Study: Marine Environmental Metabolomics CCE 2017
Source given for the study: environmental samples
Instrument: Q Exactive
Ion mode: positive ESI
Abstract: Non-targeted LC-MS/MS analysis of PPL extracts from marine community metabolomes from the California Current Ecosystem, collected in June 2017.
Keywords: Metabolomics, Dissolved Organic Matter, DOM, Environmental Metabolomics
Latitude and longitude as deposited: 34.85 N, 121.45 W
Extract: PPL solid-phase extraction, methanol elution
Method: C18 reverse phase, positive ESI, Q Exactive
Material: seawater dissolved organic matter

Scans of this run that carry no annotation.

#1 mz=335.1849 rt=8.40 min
   peak_mz  Abundance
=====================
  335.1843        100
  317.1744         30
  257.1538         25
  303.1592         24
  243.1385         23
  215.1070         22
  257.1175         22
  229.1223         22
  275.1311         21
  275.1609         21
  187.1114         19
  173.0963         19
  289.1803         18
  303.1221         17
  271.1695         17
  243.1016         16
  171.1171         16
  285.1480         16

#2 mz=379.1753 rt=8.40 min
   peak_mz  Abundance
=====================
  379.1735        100
  347.1482         22
  319.1540         16
  241.1229         15
  361.2042         15
  301.1431         15
  301.1794         15
  273.1483         14
  361.1650         14
  287.1636         14
  329.1749         13
  171.1170         13
  199.1123         13
  287.1328         12
  227.1081         12
  259.1331         12
  227.1443         12
  145.1011         11

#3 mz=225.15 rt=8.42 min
   peak_mz  Abundance
=====================
  100.1121        100
  225.1497         38
  143.1180         20
   83.0856         14

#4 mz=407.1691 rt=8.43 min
   peak_mz  Abundance
=====================
  407.1680        100
  389.1973         16
  329.1743         14
  375.1378         13
  375.1851         12
  255.1387         11
  297.1471         10
  315.1586          9
  241.1227          9
  357.1711          9
  311.1637          9
  269.1544          9
  109.0652          9
  145.1012          9
  227.1067          9
  347.1858          9
  347.1478          9
  107.0857          9

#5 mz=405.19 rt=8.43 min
   peak_mz  Abundance
=====================
  405.1895        100
  345.1702         15
  387.1747         14
  373.1636         14
  327.1588         13
  225.1294         12
  387.2237         11
  107.0858         11
  243.1380         11
  119.0856         10
  267.1382         10
  299.1639          9
  229.1226          9
  313.1429          9
  121.1013          9
  109.0649          9
  359.1854          9
  177.0911          9

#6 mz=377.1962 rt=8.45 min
   peak_mz  Abundance
=====================
  377.1964        100
  299.1642         48
  359.1860         38
  345.1703         32
  285.1484         25
  331.1912         24
  281.1529         24
  327.1597         22
  313.1803         22
  341.1756         21
  317.1695         21
  299.1283         21
  317.1448         21
  225.1281         21
  271.1331         21
  345.1324         20
  239.1431         20
  157.1010         18

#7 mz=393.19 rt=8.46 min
   peak_mz  Abundance
=====================
  393.1906        100
  315.1586         31
  361.1643         30
  319.1542         27
  343.1545         23
  301.1436         22
  375.1789         21
  241.1231         21
  255.1379         20
  283.1324         20
  297.1483         19
  347.1863         18
  273.1483         17
  107.0855         17
  171.1173         17
  329.1743         16
  333.1700         16
  213.1279         16

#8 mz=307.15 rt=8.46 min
   peak_mz  Abundance
=====================
  307.1525        100
  187.1119         53
  247.1334         51
  289.1792         49
  275.1275         45
  145.1014         38
  215.1068         38
  159.1168         38
  289.1433         37
  229.1226         35
  173.0963         34
  233.1171         31
  119.0856         30
  173.1325         30
  201.1287         27
  123.0806         27
  133.1011         26
  261.1483         26

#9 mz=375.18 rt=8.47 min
   peak_mz  Abundance
=====================
  375.1790        100
  357.1692         14
  343.1549         13
  331.1884         13
  315.1588         12
  297.1479         11
  255.1384         10
  357.2080         10
  209.1325          9
  195.1171          9
  329.1747          8
  241.1227          8
  283.1328          8
  269.1534          8
  311.1643          8
  119.0857          8
  157.1018          7
  135.0804          7

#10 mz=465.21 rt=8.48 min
   peak_mz  Abundance
=====================
  465.2128        100
  447.3476         12
  327.1605         11
  105.0702         10
  119.0858         10
  309.1479          9
  405.1924          9
  355.1541          9
   93.0700          9
  107.0856          9
  133.1012          9
  121.1011          8
  253.1228          8
  267.1371          8
  145.1014          8
  239.1071          8
  341.1754          7
  323.1651          7

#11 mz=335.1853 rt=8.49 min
   peak_mz  Abundance
=====================
  335.1849        100
  317.1747         42
  257.1536         35
  303.1587         29
  145.1014         29
  275.1281         28
  285.1485         27
  243.1391         26
  171.1167         26
  157.1013         25
  215.1070         24
  119.0857         24
  187.1116         23
  159.1169         23
  143.0859         23
  211.1480         23
  229.1581         22
  229.1226         22

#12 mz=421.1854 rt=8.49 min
   peak_mz  Abundance
=====================
  421.1835        100
  389.1580         17
  283.1319         12
  269.1536         10
  297.1477          9
  343.1539          9
  171.1171          9
  403.2120          8
  311.1633          8
  199.1120          8
  163.0753          7
  265.1220          7
  223.1119          7
  371.1478          7
  157.1012          7
   95.0855          7
  107.0854          7
  343.1919          7

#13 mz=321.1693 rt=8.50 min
   peak_mz  Abundance
=====================
  321.1688        100
  303.1587         46
  243.1380         42
  261.1485         41
  289.1428         36
  107.0855         36
  229.1223         30
  275.1639         29
  201.1277         27
  173.0964         27
  303.1953         26
  159.1171         26
  119.0856         24
  187.1116         23
  145.1010         22
  201.0918         22
  133.1013         22
  215.1071         21

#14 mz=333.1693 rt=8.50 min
   peak_mz  Abundance
=====================
  333.1687        100
  315.1586         27
  315.1962         24
  255.1385         21
  287.1640         19
  301.1437         19
  273.1489         19
  227.1437         16
  157.1013         16
  213.1280         16
  185.1324         15
  159.1170         15
  171.1171         15
  173.0967         14
  241.1211         14
  269.1540         13
  107.0854         12
  185.0965         12

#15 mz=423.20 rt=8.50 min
   peak_mz  Abundance
=====================
  345.1712        100
  391.1747         96
  373.1624         87
  285.1480         83
  313.1432         83
  157.1011         81
  405.1917         79
  229.1231         75
  183.1170         73
  303.1588         69
  241.1225         69
  331.1549         68
  211.1117         68
  243.1382         67
  119.0856         66
  133.1012         65
  271.1329         64
  387.1803         64

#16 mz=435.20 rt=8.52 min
   peak_mz  Abundance
=====================
  403.1773        100
  115.0579         96
  385.1617         92
  357.1703         89
  417.1864         78
  297.1479         72
  147.0805         64
  145.1014         61
  131.0858         61
   95.0857         60
  119.0858         60
  237.1282         58
  339.1598         58
  105.0701         58
  123.0808         57
  283.1327         57
  171.1170         56
  121.1016         56

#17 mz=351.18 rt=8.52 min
   peak_mz  Abundance
=====================
  351.1798        100
  259.1328         64
  319.1542         54
  333.1693         46
  273.1484         45
  213.1278         40
  171.1169         39
  301.1428         39
  291.1590         37
  231.1381         36
  161.1326         35
  159.1171         33
  173.1324         31
  119.0859         29
  245.1534         28
  287.1642         27
  255.1385         27
  157.1016         27

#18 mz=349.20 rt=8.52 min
   peak_mz  Abundance
=====================
  349.2013        100
  317.1379         48
  331.1903         48
  271.1329         47
  271.1683         46
  289.1434         45
  331.1542         45
  229.1230         44
  313.1792         37
  289.1798         37
  285.1849         36
  243.1382         31
  215.1075         30
  299.1274         30
  145.1016         30
  211.1121         30
  187.1117         29
  173.1326         29

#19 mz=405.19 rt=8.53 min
   peak_mz  Abundance
=====================
  405.1895        100
  387.1749         12
  373.1633         12
  313.1428         10
  327.1591         10
  345.1709          9
  133.1014          9
  197.1329          9
   93.0700          9
  355.1542          9
  119.0858          8
  173.0964          8
  387.2178          8
  359.1844          8
  295.1324          8
  157.1015          8
  299.1630          8
  107.0856          8

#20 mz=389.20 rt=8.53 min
   peak_mz  Abundance
=====================
  389.1949        100
  371.1834         13
  357.1693         13
  311.1638         12
  343.1910         12
  329.1747         11
  119.0857          9
   95.0491          9
  157.1016          9
  133.1011          8
  171.1171          8
  357.1320          8
  293.1542          8
  255.1383          8
  371.2229          8
  145.1012          7
  357.2073          7
  169.1010          7

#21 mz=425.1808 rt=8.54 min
   peak_mz  Abundance
=====================
  425.1828        100
  365.1590         22
  315.1595         16
  173.0966         15
  375.1434         15
  149.0964         14
  329.1749         14
  107.0857         14
  347.1496         14
  273.1104         13
  109.0651         13
  159.0811         13
  161.0963         13
  301.1430         12
  119.0857         12
  157.1018         12
  121.1011         12
  135.0807         12

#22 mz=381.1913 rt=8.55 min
   peak_mz  Abundance
=====================
  381.1910        100
  303.1589         64
  349.1650         63
  271.1330         55
  331.1541         45
  285.1479         43
  215.1068         41
  173.0963         41
  145.1011         39
  321.1705         39
  289.1436         39
  243.1377         38
  187.1118         36
  229.1228         34
  107.0857         33
  317.1388         33
  275.1286         32
  257.1543         32

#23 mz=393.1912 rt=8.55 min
   peak_mz  Abundance
=====================
  393.1902        100
  361.1649         27
  357.2979         25
  315.1591         24
  283.1330         21
  255.1382         20
  343.1551         20
  273.1487         20
  333.1693         18
  213.1275         17
  375.1778         17
  287.1642         16
  157.1019         16
  301.1434         15
  269.1548         14
  297.1476         14
  241.1231         14
  199.1117         13

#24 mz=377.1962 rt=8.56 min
   peak_mz  Abundance
=====================
  377.1957        100
  299.1638         34
  345.1706         33
  359.1852         33
  327.1599         28
  271.1697         25
  225.1279         24
  257.1539         24
  313.1794         24
  317.1747         23
  285.1485         22
  345.1326         22
  281.1539         21
  243.1379         20
  341.1757         19
  239.1442         18
  211.1125         17
  271.1335         17

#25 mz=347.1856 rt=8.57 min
   peak_mz  Abundance
=====================
  347.1853        100
  329.1748         33
  159.1172         29
  269.1534         23
  287.1638         20
  283.1689         17
  201.1277         17
  301.1797         17
  227.1071         15
  229.1226         15
  315.1586         14
  145.1017         14
  121.1015         14
  205.1229         14
  287.1279         14
  247.1323         13
  241.1586         13
  157.1014         13

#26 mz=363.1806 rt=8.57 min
   peak_mz  Abundance
=====================
  363.1790        100
  143.0704         31
  285.1484         27
  345.1702         26
  331.1537         23
  115.0755         22
  303.1586         20
  243.1383         19
  317.1745         18
  257.1547         18
  225.1279         17
  171.1173         17
  157.1013         16
  345.2070         16
  271.1332         16
  197.1326         15
  211.1119         14
  239.1438         14

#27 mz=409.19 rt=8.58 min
   peak_mz  Abundance
=====================
  409.1846        100
  377.1593         30
  371.2784         24
  317.1382         21
  257.1172         21
  133.1015         19
  299.1279         18
  331.1559         18
  271.1332         17
  331.1862         17
  349.1659         15
   93.0701         15
  359.1486         15
  303.1596         14
  289.1429         14
  171.1171         14
  119.0859         13
   81.0702         13

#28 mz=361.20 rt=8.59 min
   peak_mz  Abundance
=====================
  361.2013        100
  343.1913         41
  269.1533         33
  255.1380         29
  329.1378         29
  329.1759         28
  241.1224         27
  283.1696         26
  343.1535         26
  283.1331         25
  315.1959         24
  301.1796         24
  119.0854         24
  311.1636         24
  157.1013         21
  315.1587         21
  185.0963         21
  227.1430         21

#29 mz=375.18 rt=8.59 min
   peak_mz  Abundance
=====================
  375.1792        100
  357.1698         15
  297.1480         13
  315.1588         12
  343.1541         11
  357.2078         11
  269.1545         10
  255.1375         10
  237.1274          9
  119.0857          8
  283.1326          8
  297.1839          8
  329.1758          8
  195.1169          7
  121.1014          7
   81.0701          7
  241.1232          7
  311.1638          7

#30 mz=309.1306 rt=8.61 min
   peak_mz  Abundance
=====================
  309.1311        100
  231.1380          8
  217.1221          8
  277.1438          7
  249.1484          6
  189.0911          6
  189.1276          6
  171.1170          5
  119.0858          5
  203.1067          5
  259.1330          5
  217.0871          5
  235.1317          5
  291.1591          4
  161.0962          4
  173.0965          4
  175.1122          4
  245.1173          4

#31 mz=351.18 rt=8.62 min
   peak_mz  Abundance
=====================
  351.1794        100
  273.1485         40
  235.1327         40
  333.1700         38
  319.1549         33
  213.1280         32
  291.1594         29
  259.1331         29
  231.1378         28
  255.1373         27
  301.1433         26
  245.1538         25
  185.1328         24
  107.0856         23
  241.1227         23
  227.1431         22
  245.1167         22
  171.1175         22

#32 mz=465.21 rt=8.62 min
   peak_mz  Abundance
=====================
  465.2151        100
  447.2014         15
  433.1867         14
  119.0858         13
   95.0858         12
   95.0494         12
  107.0859         12
  135.0806         11
   81.0701         11
  123.0805         11
  131.0859         11
  327.1599         11
  447.3450         11
  133.1018          7
  145.1014          7
  105.0699          7
  157.1011          7
  109.0650          7

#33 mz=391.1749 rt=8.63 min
   peak_mz  Abundance
=====================
  391.1736        100
  149.0236         88
  359.1487         15
  313.1801         13
  331.1541         13
  373.2034         12
  167.0339         10
  253.1223         10
  285.1487          9
  341.1759          9
  299.1279          8
  243.1382          8
  171.1172          8
  107.0858          8
  145.1015          8
  299.1643          8
  313.1432          7
  157.1018          7

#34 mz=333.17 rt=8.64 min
   peak_mz  Abundance
=====================
  333.1682        100
  301.1428         23
  273.1487         22
  287.1639         22
  315.1584         21
  315.1957         19
  255.1394         18
  227.1422         18
  185.1321         18
   95.0494         17
  157.1011         16
  213.1271         16
  119.0856         16
  171.1169         14
  241.1229         14
  297.1841         14
  245.1539         14
  109.0646         12

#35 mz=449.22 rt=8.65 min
   peak_mz  Abundance
=====================
  449.2234        100
  431.2063         24
  417.1966         24
  389.2431         24
  311.1631         20
  119.0856         19
  133.1014         18
  447.3476         18
  147.0806         18
  417.1506         18
  187.1120         18
  371.1853         18
  167.0703         17
  109.0649         17
  131.0858         17
  107.0857         17
  123.0804         16
   95.0855         16

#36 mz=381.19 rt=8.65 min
   peak_mz  Abundance
=====================
  381.1873        100
  243.1383         22
  303.1590         22
  349.1653         21
  289.1438         19
  229.1223         16
  107.0856         16
  285.1488         15
  133.1012         15
  215.1076         14
  173.0961         14
  271.1331         14
  331.1545         13
  275.1284         13
  119.0857         13
  187.1118         13
  257.1542         13
  225.1276         12

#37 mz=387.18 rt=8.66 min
   peak_mz  Abundance
=====================
  387.1786        100
  369.2107          6
  369.1692          5
  101.0422          4
  107.0857          4
  327.1604          4
  355.1536          4
   93.0699          4
  119.0858          4
  133.1014          3
  157.1014          3
  185.0963          3
  309.1465          3
  183.1174          3
  105.0700          3
  143.0856          3
  173.0963          3
  185.1321          3

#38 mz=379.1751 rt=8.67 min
   peak_mz  Abundance
=====================
  379.1733        100
  347.1488         20
  301.1429         17
  227.1069         17
  347.1806         16
  157.1015         15
  301.1793         14
  259.1332         14
  361.1624         14
  241.1229         13
  287.1639         13
  199.1120         12
  319.1538         12
  245.1179         12
  361.2006         12
  159.1169         11
  175.1104         11
  329.1746         11

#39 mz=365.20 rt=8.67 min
   peak_mz  Abundance
=====================
   95.0492        100
  365.1959         92
  206.1908         81
  169.0863         75
  165.0913         74
  347.1860         73
  287.1639         71
  333.1696         61
  119.0856         60
  315.1588         55
   81.0702         48
  245.1170         44
  109.0651         44
  157.1015         43
  255.1378         42
  333.1319         41
  241.1227         39
  269.1537         39

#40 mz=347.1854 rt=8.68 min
   peak_mz  Abundance
=====================
  347.1851        100
  329.1747         40
  287.1642         30
  269.1533         26
  287.1276         23
  301.1798         22
  311.1624         21
  315.1584         21
  255.1381         20
  213.1282         19
  283.1694         18
  227.1071         18
  227.1430         18
  241.1590         15
  171.1172         15
  121.1014         15
  185.0963         15
  107.0859         14

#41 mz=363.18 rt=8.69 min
   peak_mz  Abundance
=====================
  363.1791        100
  303.1587         27
  285.1486         26
  345.1706         24
  331.1538         22
  243.1385         22
  271.1327         20
  313.1427         19
  229.1222         19
  267.1379         17
  271.1677         17
  345.2068         16
   83.0496         16
  107.0855         16
  331.1909         16
  257.1530         16
  197.1326         15
  119.0859         15

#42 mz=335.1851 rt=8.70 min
   peak_mz  Abundance
=====================
  335.1849        100
  303.1591         77
  257.1536         41
  317.1748         39
  285.1488         36
  243.1383         35
  145.1015         33
  215.1431         30
  215.1064         30
  289.1794         28
  197.1329         28
  133.1013         28
  173.0962         27
  229.1582         27
  229.1227         26
  275.1325         26
  171.1166         26
  201.1278         25

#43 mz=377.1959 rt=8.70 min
   peak_mz  Abundance
=====================
  377.1958        100
  299.1642         34
  359.1859         31
  345.1699         30
  271.1692         29
  327.1595         28
  285.1485         26
  239.1426         24
  317.1377         23
  331.1911         22
  171.1176         22
  215.1073         20
  229.1222         20
  257.1542         20
  225.1286         20
  133.1011         19
   95.0856         19
  211.1129         19

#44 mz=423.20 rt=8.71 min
   peak_mz  Abundance
=====================
  423.2056        100
  313.1427         38
  355.2467         37
  253.1231         30
  285.1487         29
  345.1695         29
  391.1756         27
  327.1595         25
  267.1378         24
  331.1544         24
  405.1891         24
  391.1379         24
  211.1116         24
  157.1012         23
  145.1013         23
  119.0855         23
  373.1648         22
  281.1167         22

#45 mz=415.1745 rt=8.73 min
   peak_mz  Abundance
=====================
  161.0966        100
  385.1631         86
   93.0699         84
  339.1603         83
  159.1168         79
   95.0858         77
  119.0856         74
  399.1781         69
  109.1010         66
  399.2175         66
  143.0855         63
  159.0811         63
  157.1014         62
   81.0700         59
  145.1013         58
  171.1166         58
  121.0649         58
  109.0648         58

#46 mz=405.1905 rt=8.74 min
   peak_mz  Abundance
=====================
  405.1893        100
  387.1783         13
  373.1647         12
  267.1380          9
  327.1586          9
  239.1428          8
  119.0859          8
  109.0649          8
  299.1633          8
  107.0855          8
  171.1169          8
  285.1472          8
  225.1278          7
  313.1432          7
  387.2198          7
  345.1696          7
  133.1015          7
  121.1014          7

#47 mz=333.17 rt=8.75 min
   peak_mz  Abundance
=====================
  333.1682        100
  315.1583         24
  301.1424         22
  255.1381         20
  227.1435         20
  315.1952         20
  273.1483         19
  171.1169         18
  157.1012         18
  287.1641         17
  185.1326         16
   95.0856         15
  241.1225         14
  269.1534         14
  159.1171         14
  287.1999         14
  273.1135         14
  133.1010         14

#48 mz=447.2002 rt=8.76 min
   peak_mz  Abundance
=====================
  447.2020        100
  415.1711         10
  107.0860          9
  109.1015          8
   95.0858          8
  109.0650          7
  337.1442          7
  105.0702          6
  159.0810          6
  157.1021          6
  171.1169          6
  173.0965          6
  429.1904          5
  369.2100          5
  281.1541          5
  355.1556          5
  189.0909          5
  369.1716          4

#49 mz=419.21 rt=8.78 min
   peak_mz  Abundance
=====================
  419.2049        100
  387.1845         12
  401.1964          9
  109.0650          8
  157.1013          8
  369.1708          8
  121.1015          8
  105.0701          8
  341.1745          7
  189.0915          7
  107.0855          7
  359.1483          7
  327.1582          6
  225.1276          6
  145.1013          6
  173.0962          6
  119.0855          6
   93.0698          6

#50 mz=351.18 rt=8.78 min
   peak_mz  Abundance
=====================
  351.1791        100
  159.1171         64
  315.1954         60
   95.0857         55
  287.1998         52
  273.1481         52
  259.1322         43
  319.1535         43
  333.1722         38
  213.1266         36
  145.1014         34
  217.1223         34
  333.2057         33
  245.1539         33
  171.1168         33
  231.1384         33
  185.1319         31
  227.1791         31

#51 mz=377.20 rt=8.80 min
   peak_mz  Abundance
=====================
  377.1954        100
  299.1639         33
  327.1586         30
  359.1860         29
  345.1703         26
  285.1480         22
  257.1535         20
  317.1750         19
  133.1015         19
  281.1533         19
  119.0860         18
  267.1375         17
  243.1387         17
  157.1013         17
  183.1170         17
   93.0698         17
  317.1374         17
  145.1013         17

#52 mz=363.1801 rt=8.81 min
   peak_mz  Abundance
=====================
  363.1790        100
  345.1694         23
  257.1540         22
  331.1534         22
  225.1280         21
  303.1590         19
  285.1483         18
  157.1013         16
  243.1372         15
  229.1227         14
  313.1430         14
  299.1641         14
  271.1339         14
  159.1167         13
  345.2078         13
  183.1164         13
  171.1173         12
  187.1119         12

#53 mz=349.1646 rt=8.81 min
   peak_mz  Abundance
=====================
  349.1628        100
  271.1326         23
  331.1905         22
  317.1376         21
  289.1434         20
  271.1671         19
  243.1380         19
  229.1222         19
  285.1852         19
  257.1170         15
  157.1012         15
  215.1076         15
  187.1123         14
  145.1013         13
  171.1169         13
  289.1797         13
  257.1537         13
  109.0651         12

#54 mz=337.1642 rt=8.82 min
   peak_mz  Abundance
=====================
  337.1631        100
  217.1229         41
  277.1436         31
  305.1382         30
  259.1324         29
  245.1169         28
  171.1172         21
  231.1390         21
  259.1702         21
  203.1063         19
  121.1014         19
  157.1018         18
  245.1549         18
  199.1119         18
  319.1575         18
  185.1323         17
  227.1071         17
  287.1637         17

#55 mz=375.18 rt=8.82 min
   peak_mz  Abundance
=====================
  375.1786        100
  201.0910         20
  233.1168         15
  297.1469         13
  357.1682         13
  315.1582         12
  343.1543         12
  357.2095         11
  269.1533         11
  173.0967         10
  159.0807          9
  255.1382          9
  145.1012          9
  133.1012          8
  241.1223          8
  157.1016          8
  227.1071          8
  311.1529          8

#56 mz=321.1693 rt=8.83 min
   peak_mz  Abundance
=====================
  321.1683        100
  289.1430         39
  243.1379         30
  187.1117         29
  261.1474         28
  303.1964         28
  303.1584         28
  201.1272         26
  275.1643         25
  159.1171         25
  173.1331         24
  229.1225         24
  157.1017         21
  215.1068         21
  107.0855         21
  173.0965         20
  133.1013         20
  145.1012         20

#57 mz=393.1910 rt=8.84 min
   peak_mz  Abundance
=====================
  393.1894        100
  241.1228         25
  361.1634         24
  315.1579         22
  301.1425         21
  312.1523         21
  273.1482         21
  255.1380         20
  283.1328         20
  343.1542         20
  333.1693         20
  161.0958         19
  107.0858         19
  213.1278         18
  287.1643         17
  173.0968         17
  375.1782         16
  234.1211         16

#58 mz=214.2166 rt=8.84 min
   peak_mz  Abundance
=====================
  214.2169        100
   95.0856         19
   81.0701         14
  109.1013          9
   83.0857          8
   97.1014          6
  196.2062          5
  123.1169          4
  149.9407          1
  141.0006          1
  197.1899          1
   85.0649          1

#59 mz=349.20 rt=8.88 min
   peak_mz  Abundance
=====================
  349.2003        100
  331.1903         30
  229.1222         30
  271.1683         29
  317.1378         26
  289.1434         25
  257.1537         21
  243.1390         21
  271.1372         21
  285.1843         20
  331.1530         20
  215.1073         19
  303.1946         19
  303.1585         19
  171.1170         18
  107.0856         18
  173.0965         17
  299.1639         17

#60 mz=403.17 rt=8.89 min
   peak_mz  Abundance
=====================
  403.1724        100
  385.2014         11
  107.0856          8
  371.1855          8
  371.1494          7
  145.1014          7
  157.1014          6
  343.1917          6
  119.0857          6
  325.1799          6
  265.1225          6
  171.1175          6
  385.1628          6
  297.1495          5
  265.1584          5
   95.0492          5
  269.1540          5
  149.0965          5

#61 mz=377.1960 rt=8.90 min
   peak_mz  Abundance
=====================
  377.1954        100
  299.1641         41
  345.1706         34
  359.1859         30
  327.1588         29
  317.1751         24
  281.1532         21
  313.1799         21
  257.1543         20
  285.1487         19
  239.1451         18
  171.1170         17
  317.1384         17
  119.0857         16
  211.1487         15
  185.1324         15
  159.1171         15
  145.1012         15

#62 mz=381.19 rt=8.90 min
   peak_mz  Abundance
=====================
  289.1436        100
  271.1331         98
  349.1637         98
  229.1226         94
  201.1274         84
   93.0700         83
  303.1584         75
  243.1381         71
  119.0858         69
  285.1485         69
  107.0857         68
  135.0805         68
  257.1175         66
  331.1525         64
  121.1012         63
  145.1013         63
  157.1013         62
  123.0804         61

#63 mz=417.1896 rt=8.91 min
   peak_mz  Abundance
=====================
  387.1826        100
  341.1754         77
  157.1015         77
  295.1690         76
  121.1017         73
  133.1013         73
  281.1530         69
  107.0855         69
  119.0859         68
   95.0492         65
  109.0652         61
  135.0805         59
  369.1714         59
  195.1165         59
  359.1853         55
  299.1636         53
   95.0856         53
  401.1959         53

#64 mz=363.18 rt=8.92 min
   peak_mz  Abundance
=====================
  363.1788        100
  285.1487         26
  331.1537         26
  303.1587         23
  243.1379         21
  257.1536         20
  345.1703         17
  313.1426         16
  271.1345         16
  271.1694         16
  211.1129         15
  157.1010         15
  197.1332         14
  253.1214         14
  145.1010         14
  107.0855         13
  173.0961         13
  201.1271         13

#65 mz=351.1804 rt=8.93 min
   peak_mz  Abundance
=====================
  351.1796        100
  273.1484         42
  259.1327         41
  319.1536         40
  333.1691         36
  291.1590         36
  301.1431         33
  235.1335         30
  245.1547         28
  231.1386         28
  145.1015         27
  171.1174         27
  213.1273         27
  241.1220         26
  255.1376         25
  185.1327         24
  157.1011         24
  217.1219         24

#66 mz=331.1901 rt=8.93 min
   peak_mz  Abundance
=====================
  331.1905        100
  313.1797         37
  109.1012         30
  111.1170         29
  159.0808         25
  185.0958         18
  285.1851         17
  271.1679         17
  271.1342         17
  225.1645         16
  269.1906         16
  211.1123         15
  157.1014         15
  183.1168         14
  203.0707         13
  225.1284         12
  295.1690         12
  169.1012         12

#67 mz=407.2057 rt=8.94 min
   peak_mz  Abundance
=====================
  407.2050        100
  329.1751         11
  375.1801          9
  357.1702          9
  311.1638          8
  301.1795          8
  297.1487          8
  187.1120          8
  315.1585          8
  227.1074          7
  119.0857          7
  157.1014          7
  107.0856          7
  333.1692          7
  273.1489          6
  161.0963          6
  255.1389          6
  203.1066          6

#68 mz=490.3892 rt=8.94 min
   peak_mz  Abundance
=====================
  110.0966        100
  490.3895         56
  472.3805         31
  107.0860         10
   93.0704          9
  184.0735          6
  145.1011          6
   81.0702          5
  119.0857          5
  215.1071          4
   91.0544          4

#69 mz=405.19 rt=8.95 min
   peak_mz  Abundance
=====================
  405.1891        100
  373.1624         11
  313.1423         10
  327.1587          9
  285.1485          8
  253.1230          8
  387.1787          8
  387.2169          8
  345.1698          8
  299.1638          7
  123.0806          7
   93.0701          7
  105.0700          7
  157.1014          7
  145.1010          7
  183.1165          7
  239.1429          6
   95.0856          6

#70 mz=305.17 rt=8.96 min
   peak_mz  Abundance
=====================
  305.1737        100
  287.1642         41
  245.1176         38
  245.1534         34
  259.1699         25
  157.1011         25
  227.1439         24
  171.1169         24
  273.1487         23
  185.0965         22
  109.0649         21
  213.1268         21
  203.1073         20
  143.0856         20
   95.0857         19
  241.1583         19
  185.1319         18
  175.1124         18

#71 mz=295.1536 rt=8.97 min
   peak_mz  Abundance
=====================
  249.1487        100
  235.1330         63
  263.1278         60
  295.1530         42
  217.1228         29
  189.1276         25
  277.1433         18
  193.1226         18
  197.0809         13
  175.1119         13
  203.1069         11
  157.1015         11
  245.1173          9
  202.0991          7
  159.1173          7
  174.1040          7
  231.1018          6
  185.0961          6

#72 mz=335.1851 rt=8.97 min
   peak_mz  Abundance
=====================
  335.1847        100
  275.1639         53
  303.1588         52
  215.1077         49
  317.1747         44
  257.1534         42
  145.1016         37
  275.1281         36
  243.1379         35
  187.1120         35
  289.1799         32
  303.1222         32
  285.1484         29
  215.1427         29
  243.1022         28
  197.1327         27
  133.1015         26
  171.1169         26

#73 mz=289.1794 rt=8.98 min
   peak_mz  Abundance
=====================
  289.1796        100
  271.1695         44
  229.1227         32
  229.1588         22
  243.1744         20
  187.1116         19
  171.1167         16
  243.1381         16
  109.0650         16
  211.1120         16
  215.1071         15
  159.1174         15
  271.1337         15
  157.1016         15
  169.1013         15
  135.0806         14
  257.1178         14
  183.1176         14

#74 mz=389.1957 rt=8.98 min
   peak_mz  Abundance
=====================
  389.1947        100
  371.1846         19
  357.1691         14
  343.1908         13
  311.1639         13
  269.1537         12
  157.1011         12
  135.0805         11
  175.1118         11
  119.0857         10
  329.1750         10
  241.1220         10
  283.1696         10
  105.0698          9
  297.1482          9
   81.0701          9
  107.0855          9
  123.0807          9
